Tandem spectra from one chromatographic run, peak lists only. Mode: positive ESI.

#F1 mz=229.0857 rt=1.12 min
56.9570:2 69.0971:17 73.0100:3 83.0391:5 88.0970:7 94.9880:7 97.0260:2 100.1261:100 101.0650:3 107.9471:31 109.0740:5 113.9790:15 115.0750:5 142.0610:2 150.9211:7 158.9861:3 201.1350:3 211.1450:4

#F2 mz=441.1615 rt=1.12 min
58.9010:41 89.0251:11 99.0230:100 100.0050:46 117.1311:11 123.1521:17 146.9860:10 197.9200:12 305.8000:12 312.3230:11 317.8760:10 352.0580:13 353.0370:57 382.0630:10 387.9871:16 400.1260:9 406.0610:15 416.0831:14

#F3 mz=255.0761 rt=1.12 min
54.9471:42 56.9720:100 69.0380:43 71.0641:32 80.9990:37 83.0510:60 85.0560:29 95.0871:42 97.1010:38 98.9280:34 109.0150:42 120.9600:28 122.9761:35 135.0230:34 141.8701:40 195.0980:39 199.2270:35 237.0130:27

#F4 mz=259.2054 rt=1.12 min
56.9960:34 68.9430:24 86.0161:20 95.1030:29 101.0581:59 110.9251:40 129.0320:46 140.8470:21 158.9610:100 166.9440:30 175.1841:39 185.0610:22 185.8751:24 212.8271:29 213.1820:21 213.9881:21 215.1020:71 241.2180:39

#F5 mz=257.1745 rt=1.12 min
54.9740:21 56.9280:77 68.9581:23 70.9850:53 83.1080:22 84.9740:17 95.1310:23 97.0221:15 107.0291:16 107.9210:92 109.0330:20 122.0990:34 136.0501:100 141.0630:25 142.0260:29 156.9450:16 169.0320:17 229.0200:24

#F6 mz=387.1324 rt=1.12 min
72.9671:19 90.9201:23 148.9840:24 149.9491:10 150.9621:11 167.1000:22 221.0491:25 223.0700:30 224.9960:63 226.0890:23 227.0460:100 228.9971:16 238.9650:31 239.9770:20 241.0560:47 297.2230:14 299.0471:19 300.8980:14

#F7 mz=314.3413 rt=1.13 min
56.9780:6 72.9490:3 81.0820:25 90.9810:100 92.0461:61 99.0270:6 148.9780:48 149.9010:36 153.0711:3 225.1591:58 225.9711:7

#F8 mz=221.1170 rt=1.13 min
73.0611:35 73.9830:22 87.0160:5 90.9820:100 92.0190:67 92.9220:4 94.0780:5 95.0781:3 95.9621:3 162.1841:3 163.0581:2 165.9831:4 201.9091:2 204.1190:27 208.0120:4

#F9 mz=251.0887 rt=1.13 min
56.9080:10 59.0191:100 69.0380:3 81.0211:3 95.1200:13 98.9440:20 109.1031:4 117.1290:3 120.0700:6 135.1520:2 145.0771:2 148.9890:22 152.9570:7 163.1400:4 177.0340:5 191.1210:4 195.0140:3 233.1430:10

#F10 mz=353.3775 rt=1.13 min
57.0160:100 69.0000:21 71.0190:67 80.9601:25 82.9750:35 94.8840:18 97.0671:63 99.0100:91 100.0611:45 100.8830:17 111.0580:29 123.1530:17 125.0420:22 146.9330:24 272.8741:19 307.1280:20 317.1870:28 335.0351:27

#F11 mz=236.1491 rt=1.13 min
55.9740:5 56.9931:30 58.9510:3 76.9610:8 95.0480:43 104.1420:8 105.0790:8 107.0241:2 108.9250:3 132.9630:5 134.9070:3 140.9330:50 170.9341:3 176.1080:3 179.1041:7 180.0811:22 218.0351:3 219.0101:100

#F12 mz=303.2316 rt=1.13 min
55.0030:19 56.9120:22 71.0020:15 83.0430:15 84.8751:14 94.9880:26 98.9880:100 99.9800:27 105.0651:23 123.1060:18 141.1390:15 173.0040:20 212.8521:24 213.9790:28 215.1770:16 229.1030:15 257.0660:29 285.1320:55

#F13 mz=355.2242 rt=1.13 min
56.9670:4 73.0181:72 74.9940:3 91.0240:61 92.9740:2 199.0100:2 268.9560:14 285.0161:100

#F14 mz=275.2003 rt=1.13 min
56.9810:24 71.0400:11 81.1020:10 85.0741:10 95.0890:10 99.1310:8 104.9610:11 120.9931:12 122.9260:10 135.0551:8 145.1510:10 149.0600:9 163.0540:9 201.2481:7 205.0750:8 228.9441:10 257.0240:26 275.1990:100

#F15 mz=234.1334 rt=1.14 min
54.9620:12 57.0700:7 70.9681:9 83.0110:18 84.9590:5 89.0930:13 101.0620:18 111.0520:53 129.0260:9 147.0370:8 152.0100:5 155.0251:80 173.0401:83 192.1170:6 198.8841:10 199.1920:7 216.1171:7 217.1540:100

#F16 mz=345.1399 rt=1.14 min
55.0341:32 57.0361:32 82.9960:31 92.9230:46 95.0551:60 109.0650:27 121.0190:45 203.8990:63 207.0141:50 214.9430:27 221.9100:100 245.2690:31 252.0640:27 266.9040:29 273.0400:27 299.1310:28 327.0640:87 327.8620:29

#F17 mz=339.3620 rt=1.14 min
57.0300:100 69.0050:23 80.9571:21 85.0270:40 97.0701:50 99.0971:21 108.9410:13 111.1060:52 123.1241:30 131.0060:15 150.9971:24 194.8651:22 229.0361:11 253.2691:13 257.3151:27 269.0621:14 275.3271:16 285.3090:12

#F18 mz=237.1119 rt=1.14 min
56.9720:41 58.9630:100 80.9710:39 93.0920:28 95.0400:68 104.9570:44 109.1000:54 110.9921:36 121.1201:41 135.0350:49 137.0951:34 145.0271:28 148.9520:31 159.1520:35 162.9961:38 191.1610:27 219.1100:35 220.0570:69

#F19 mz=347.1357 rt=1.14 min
56.9310:49 71.0841:42 83.0100:55 108.0760:100 119.1490:37 134.9881:47 161.1550:67 180.9380:35 201.0981:54 208.9871:48 222.2111:40 224.1080:67 249.1261:43 250.9391:49 274.9690:35 300.7391:49 301.2710:48 329.2591:82

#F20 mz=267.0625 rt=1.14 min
56.9200:100 69.0780:26 81.0140:42 82.9691:33 84.9961:56 95.0780:50 97.0450:34 98.9641:79 109.0520:51 111.1131:41 121.0960:40 122.9391:36 203.0800:22 207.1700:35 213.0281:29 221.1991:32 231.0271:27 249.1120:95

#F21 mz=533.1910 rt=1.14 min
73.0340:17 91.0090:16 148.9700:35 166.8880:46 168.0200:24 221.0130:66 222.1221:39 225.0780:97 226.0240:44 227.1590:13 238.9740:100 239.9850:82 294.9160:22 295.9190:14 298.9191:44 299.7661:39 300.1560:46 449.4120:19

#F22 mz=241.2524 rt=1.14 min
54.9380:34 56.9860:74 69.0051:100 71.0250:46 82.9790:45 91.0050:46 95.1150:39 105.0431:54 111.1210:56 114.0271:43 121.0770:47 157.1271:33 158.9410:32 176.9700:31 185.1550:37 196.9781:30 213.0110:60 223.0891:92

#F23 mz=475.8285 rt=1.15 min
73.0100:11 91.0131:8 148.9951:46 167.0280:50 221.0700:84 222.9190:3 224.9710:100 226.8770:4 227.2171:6 239.1250:93 281.1170:13 295.1060:100 299.0150:89 312.9991:22 354.8730:9 355.2671:6 369.1270:90 429.8330:3

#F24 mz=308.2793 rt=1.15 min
56.9510:14 59.0220:100 80.9880:2 83.0551:3 99.0280:2 106.9891:3 109.0350:4 117.0320:5 121.1460:2 123.0710:12 136.9910:3 151.0420:4 174.9930:4 291.0851:3

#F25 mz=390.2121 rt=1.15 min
66.9031:16 99.0011:20 123.0681:17 129.0431:22 142.1611:23 173.1391:16 186.9791:37 227.2661:18 239.0991:19 269.8951:18 284.2961:16 286.9711:23 287.2720:21 329.9980:21 355.0640:100 357.0110:17 372.1831:28 372.9920:35

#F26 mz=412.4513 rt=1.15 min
58.9170:88 70.9610:17 87.1001:100 113.9730:17 117.1580:17 142.0981:23 145.0730:20 146.9971:18 152.9900:16 197.1851:17 210.1750:35 228.0841:19 238.1321:28 280.9581:28 327.8981:27 331.1341:18 336.1210:17 390.4490:16

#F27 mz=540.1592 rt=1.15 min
148.9251:36 151.0380:48 168.9590:46 223.0430:32 225.0751:49 247.0901:27 277.2320:30 299.1640:32 300.1060:29 300.9750:86 302.3310:30 303.1651:63 411.3740:37 417.9230:37 418.9020:57 456.6840:50 494.3081:39 507.0850:100

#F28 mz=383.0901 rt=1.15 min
54.9860:18 70.9030:15 97.1240:14 126.1320:36 141.9871:21 164.0021:14 175.1930:13 215.8680:75 241.9130:100 259.9521:21 260.2880:25 283.0661:13 287.1090:18 297.2970:12 320.6880:15 327.0921:83 336.9260:19 337.3080:17

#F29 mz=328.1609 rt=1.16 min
56.9081:6 73.0680:9 90.9881:5 95.1030:4 98.9861:17 153.9741:9 211.9731:4 221.0470:68 225.0990:27 226.9050:5 232.9271:5 234.0100:9 239.0650:100 240.1771:4 243.0490:4 251.9970:5 293.2600:4 310.0201:5

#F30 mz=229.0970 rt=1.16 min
54.9250:4 68.9751:14 72.9480:2 88.1121:3 97.1221:3 100.0191:100 108.0840:7 114.0930:12 115.1031:8 142.0960:2

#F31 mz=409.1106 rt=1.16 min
68.9270:10 85.0430:7 191.0740:6 196.9390:6 228.9320:100 262.7950:6 270.9980:36 290.1411:5 293.1720:6 295.9741:13 307.0710:5 313.2830:6 323.1570:7 332.8790:5 336.2130:5 349.0210:18 352.0301:6 391.1740:6

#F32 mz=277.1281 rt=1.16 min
56.9520:21 97.0540:7 98.9410:10 110.9520:7 133.0671:20 149.1191:8 157.0271:24 158.9260:13 161.0631:8 171.1531:8 175.1460:7 177.0860:14 179.1350:12 183.1131:8 203.0610:10 217.1110:7 221.1301:12 235.1400:100

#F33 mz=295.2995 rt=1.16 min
56.9501:4 73.0461:24 91.0820:21 225.0560:100 227.0580:16 228.9370:2

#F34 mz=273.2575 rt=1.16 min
69.0160:33 83.0860:21 98.9001:32 108.9450:27 111.1191:20 121.0000:36 134.9850:25 149.0200:20 156.9360:21 161.0570:43 171.1350:36 175.0550:22 187.0891:48 189.0451:27 196.9521:20 199.2000:27 214.8660:34 255.1040:100

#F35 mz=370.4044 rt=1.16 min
57.0260:4 71.0080:6 72.9981:6 91.0600:10 99.0320:6 148.9711:60 150.0070:33 166.9921:73 167.9780:41 168.9481:4 225.8801:4 280.9630:6 281.9050:12 284.1891:4 298.0181:3 299.1620:27 300.0870:100 327.9680:16

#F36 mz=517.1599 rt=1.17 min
73.0011:21 91.0351:12 148.9981:13 166.9601:9 209.0500:5 221.0720:64 225.0150:81 227.0171:6 239.0490:100 295.0600:10 298.7910:6 354.9380:26 358.9720:9 421.0080:5 449.4330:6 454.1280:10 490.8670:6 493.9431:6

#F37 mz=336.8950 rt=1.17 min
87.0871:100 120.0301:16 137.1750:33 144.1751:16 181.1350:20 182.8531:17 185.2131:20 188.9431:19 193.1340:17 204.9390:26 210.0491:16 222.9761:18 290.8900:16 308.1870:16 308.7440:62 309.0490:78 318.7650:17 319.2241:43

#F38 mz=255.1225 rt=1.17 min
54.9891:62 56.9700:100 68.9630:66 71.0740:49 83.0930:74 85.1181:55 95.1260:50 97.0170:46 99.0460:35 109.1191:36 110.9610:49 121.0341:36 135.1450:37 142.0260:41 149.0350:38 199.2150:33 212.9810:39 237.0360:49

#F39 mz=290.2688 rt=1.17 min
56.9130:45 82.9860:45 95.0770:51 98.9531:93 109.1220:62 127.0130:36 135.0820:58 138.1291:39 171.1770:30 197.0111:29 202.2290:35 215.9520:62 230.0571:45 231.1641:31 237.2230:32 242.2540:100 254.7660:52 271.9250:34

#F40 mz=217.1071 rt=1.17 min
76.9960:19 94.9921:100 105.0540:16 141.0060:34

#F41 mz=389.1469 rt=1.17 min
72.9750:23 90.9700:40 111.0761:39 128.9581:100 130.0560:29 147.1580:73 147.9191:23 168.8920:31 223.1260:40 225.0480:52 226.8931:61 227.2130:48 229.1160:32 241.0790:26 286.9940:22 299.0740:24 317.7390:28 356.1560:41

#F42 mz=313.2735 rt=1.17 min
56.9411:31 69.0851:17 70.9860:24 81.0440:32 91.1171:49 92.0181:24 93.1250:14 97.0890:25 111.0010:11 121.1230:58 139.1550:100 148.9610:42 150.0331:17 185.1230:24 203.0641:98 225.0721:17 226.0950:37 227.1540:12

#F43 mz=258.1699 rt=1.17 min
54.9370:46 56.9610:67 85.9960:37 95.1061:37 100.9850:48 107.0831:46 110.9771:48 128.9340:83 137.0850:38 141.8931:33 147.0201:40 156.8640:44 158.8780:78 161.0610:39 175.1171:41 199.1220:32 213.0120:59 214.9410:100

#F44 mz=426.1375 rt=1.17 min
57.0171:10 71.0291:14 81.0920:3 97.1150:3 121.0910:12 139.1030:28 149.0300:3 157.0681:3 167.1241:2 185.1130:28 203.0750:100

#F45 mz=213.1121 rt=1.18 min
42.9180:12 54.9670:29 56.9090:43 68.9940:100 72.9620:18 82.9750:16 85.0930:13 94.9780:18 97.1350:22 99.0180:77 108.9700:22 111.0961:20 121.0820:24 126.0010:24 128.9890:18 141.0740:41 157.0180:22 171.0040:13

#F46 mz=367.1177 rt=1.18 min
57.0210:12 58.9390:26 84.9750:35 99.0380:5 100.9840:4 152.9331:5 163.9511:5 181.1350:5 197.0350:5 225.9400:52 242.9660:6 244.0070:100 252.8010:4 264.8871:5 266.9460:4 285.1230:4 317.0140:4 349.1500:7

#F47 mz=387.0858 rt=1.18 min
73.1030:27 91.0070:23 148.9641:21 150.9610:15 161.8900:25 167.0290:27 221.1050:24 223.0580:42 225.0181:65 226.0430:14 226.9940:100 239.1720:30 240.0771:14 241.0181:38 245.9191:16 297.1320:21 298.9850:24 300.9000:15

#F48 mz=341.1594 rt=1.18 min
54.9090:15 56.9270:10 73.0020:55 73.9821:27 81.0270:5 83.0611:4 91.0770:62 92.0100:20 96.1220:4 99.0200:100 100.0260:48 166.0031:3 295.9211:5 307.1080:6 324.3521:4 325.0970:6 325.8011:14 326.1980:7

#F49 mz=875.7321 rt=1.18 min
124.9770:11 344.0271:4 378.0431:8 413.0231:5 449.3440:100 452.7540:6 517.3021:8 579.7850:5 593.3801:8 624.0981:6 709.8801:7 731.8901:4 757.8210:11 762.3760:4 763.7390:8 766.6390:7 828.4530:5 837.6950:6

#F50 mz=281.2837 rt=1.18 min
56.9920:21 68.9720:11 70.9820:10 73.0570:52 81.0041:9 82.9970:12 91.1110:45 97.0900:8 123.0080:13 137.0540:10 147.1660:8 149.0150:8 150.0650:8 150.9891:12 208.9451:8 265.0570:42 266.9250:100 268.9330:9

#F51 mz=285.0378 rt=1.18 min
54.9351:33 57.0041:17 85.0260:10 88.0870:62 89.1190:16 90.0750:16 99.0011:99 112.9711:10 142.0890:76 143.0340:68 144.0970:100 159.9960:40 213.2211:12 216.1820:15 243.9740:14 267.2461:15 268.9431:65 270.9470:14

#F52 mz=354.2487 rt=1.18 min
55.0721:5 59.0020:45 87.0350:100 87.9600:20 99.1160:11 100.1270:10 101.0751:6 103.0270:10 106.8780:5 113.0490:5 121.1080:6 158.9510:6 185.9130:5 213.8910:4 263.9410:6 309.7440:7 325.6780:8 332.2341:6

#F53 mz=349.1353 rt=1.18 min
56.9430:35 70.9650:6 85.0920:6 96.9341:5 99.0430:5 121.0591:5 146.9910:100 148.9960:19 155.1750:8 160.9571:6 228.9630:47 230.7751:6 249.0151:8 259.8170:8 261.1320:5 271.0391:9 292.9561:5 331.1590:10

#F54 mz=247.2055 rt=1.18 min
56.9150:15 58.9480:8 69.0390:25 70.0520:17 95.0610:9 100.0730:39 115.1210:20 116.0051:9 121.1560:19 135.0420:14 146.8720:13 158.8540:11 163.0181:21 173.0521:9 187.0460:11 219.1401:14 224.0640:100 229.0181:35

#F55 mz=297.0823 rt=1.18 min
57.0440:11 69.0391:10 72.9180:17 81.0400:18 87.0370:11 87.9620:11 91.0180:15 91.9880:14 92.9861:21 98.9920:20 225.0670:12 226.1180:27 227.0571:59 228.0060:100 281.0360:10 282.1391:19 283.7020:14 284.1641:12

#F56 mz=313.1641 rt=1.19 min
54.9261:83 57.0600:3 79.0280:6 81.0260:42 90.9741:72 92.1090:44 99.0400:12 100.0130:2 149.0340:36 149.9431:24 153.1110:6 225.0831:100 226.0331:7

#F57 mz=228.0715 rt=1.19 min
54.9240:100 56.9241:18 68.9870:10 70.9761:10 73.0041:27 73.9630:14 80.9421:7 83.0220:48 84.0001:37 88.0440:10 95.0530:13 97.0310:6 107.8801:6 109.0560:9 120.8790:5 123.0501:5 199.9980:13 210.1691:12

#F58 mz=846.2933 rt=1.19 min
148.9540:31 167.1650:37 221.1430:100 225.0591:34 226.8680:21 239.0651:94 295.1320:58 299.1630:56 351.1800:19 354.9360:38 456.0211:31 465.5430:22 528.0521:21 559.0991:18 565.1960:20 638.1270:22 705.3980:18 788.3950:19

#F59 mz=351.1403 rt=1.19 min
56.9080:8 58.9400:17 99.9871:7 101.1170:73 124.9960:5 133.0560:7 136.9351:4 145.0631:7 149.0751:8 163.0811:5 218.2590:6 228.0430:100 231.1250:13 247.9601:5 251.1470:5 277.8470:5 297.1580:5 333.0010:10

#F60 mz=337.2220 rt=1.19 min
56.9290:30 58.9850:62 86.9940:100 95.1241:40 100.9230:18 109.1430:29 123.0660:32 149.0670:16 177.0220:21 182.9970:20 216.1430:16 225.1370:19 247.0760:17 250.8290:18 265.0450:20 277.1241:17 318.9420:29 319.3231:58

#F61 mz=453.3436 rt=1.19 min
86.9760:23 182.0750:25 195.1990:19 209.9840:29 227.0921:28 251.7350:20 276.7920:27 308.1410:20 311.9950:27 325.2201:25 328.6790:18 329.4000:17 336.2160:18 347.1541:19 348.3040:36 361.1771:17 425.8220:28 435.3361:100

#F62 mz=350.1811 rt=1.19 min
54.9250:32 56.9661:20 58.0130:17 70.9720:20 99.0081:100 104.9821:26 112.9640:24 133.0741:51 143.1120:23 147.0420:82 148.0610:23 151.0341:23 170.9550:67 228.9080:75 253.9290:23 268.8820:28 311.2310:18 332.2341:34

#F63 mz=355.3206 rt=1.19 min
56.9720:4 66.9330:3 73.0021:69 75.0340:3 83.0690:3 86.9880:4 91.0061:54 95.0671:7 123.0910:3 137.0011:3 149.0400:3 253.1471:2 268.9550:16 284.9991:100 285.9370:2 308.9711:3 337.1620:3

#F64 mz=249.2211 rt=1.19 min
56.9021:60 58.9590:22 95.0551:27 105.0030:14 118.0071:49 119.0891:19 121.1070:23 122.9990:23 133.0431:14 135.1650:13 137.0231:41 146.9340:18 148.9550:21 160.0011:20 161.0491:100 174.9991:16 193.0341:64 230.9881:17

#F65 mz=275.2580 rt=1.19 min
56.9601:42 71.0000:33 80.9840:23 82.9841:21 88.8930:23 95.0160:48 105.0190:36 106.9100:23 109.0700:50 121.1340:29 135.1330:35 147.0141:21 149.1130:42 159.1470:20 173.0371:61 174.9510:28 177.2090:23 257.1730:100

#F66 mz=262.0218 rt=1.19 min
56.9811:51 105.0291:57 107.0721:41 109.0100:72 123.1310:43 133.0621:64 135.0790:38 137.1090:49 147.1540:46 161.0720:70 161.9671:41 162.9730:76 177.1161:39 179.1040:48 202.9690:50 217.1740:100 217.8221:47 218.8570:73

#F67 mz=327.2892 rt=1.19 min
56.9960:8 67.0150:8 85.0101:7 94.9660:11 98.9741:100 110.9641:4 131.0811:4 137.0801:5 151.9871:6 152.9550:16 161.0360:6 170.9421:8 174.9211:16 189.1361:4 215.0360:6 229.1381:6 233.0490:40 250.9401:15

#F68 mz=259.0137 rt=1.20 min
54.8990:30 56.9960:28 68.9731:29 86.0190:27 95.0321:35 98.9561:42 101.0430:32 111.0140:53 121.1130:24 129.1151:57 146.9491:34 148.9330:25 158.9191:75 166.9510:31 185.1110:35 201.1760:27 212.9770:44 215.0260:100

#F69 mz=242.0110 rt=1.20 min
57.0221:32 69.0640:31 81.0110:21 88.0050:26 90.9350:30 109.0490:21 114.0860:32 126.0681:36 144.1190:15 155.9810:20 158.0000:100 160.0690:66 175.8540:23 179.1400:18 198.0640:18 213.9391:31 216.0060:56 224.0241:54

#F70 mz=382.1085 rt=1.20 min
58.9340:38 72.9640:22 115.0430:23 138.9980:14 164.1240:72 184.0440:15 196.9471:20 210.1021:29 222.9490:17 240.9230:100 259.1520:18 265.7020:22 300.1850:30 313.0861:19 317.7380:19 321.8930:33 336.1771:16 364.2841:25

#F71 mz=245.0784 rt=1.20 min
80.9900:12 82.9290:25 84.0880:31 86.0260:12 93.1130:17 99.0000:45 107.0470:12 109.0080:18 123.1561:13 133.0981:12 143.0331:11 144.9760:52 160.9841:61 162.9570:100 204.1010:41 216.9200:44 219.0571:14 222.0670:70

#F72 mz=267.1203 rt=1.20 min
55.0380:27 56.9040:100 69.0491:33 80.9640:30 82.9851:27 95.1130:49 97.0581:41 98.9421:71 109.0000:33 119.1320:52 121.0571:35 123.0800:65 137.0491:41 147.0691:37 151.0870:30 154.9430:29 225.1311:31 248.9191:72

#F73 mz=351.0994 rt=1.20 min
58.8940:17 84.9970:9 95.0831:20 101.0130:100 120.9620:11 123.0780:28 134.9951:13 143.0070:10 148.9951:9 165.0140:10 193.0701:25 208.9580:10 221.1371:12 227.7490:24 228.1180:53 240.9280:10 258.2000:12 333.3190:47

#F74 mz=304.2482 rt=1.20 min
54.9640:8 56.9820:5 69.0370:39 71.0991:4 81.0500:4 83.0580:6 88.0330:4 90.9580:2 99.1021:17 111.0951:100 113.0650:13 120.9201:3 142.8901:3 146.0231:3 165.9890:3 190.0001:3 199.1291:7 287.2730:3

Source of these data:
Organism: Homo sapiens
MS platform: Orbitrap Eclipse
Method: MS/MS in quadrupole linear ion trap
Material: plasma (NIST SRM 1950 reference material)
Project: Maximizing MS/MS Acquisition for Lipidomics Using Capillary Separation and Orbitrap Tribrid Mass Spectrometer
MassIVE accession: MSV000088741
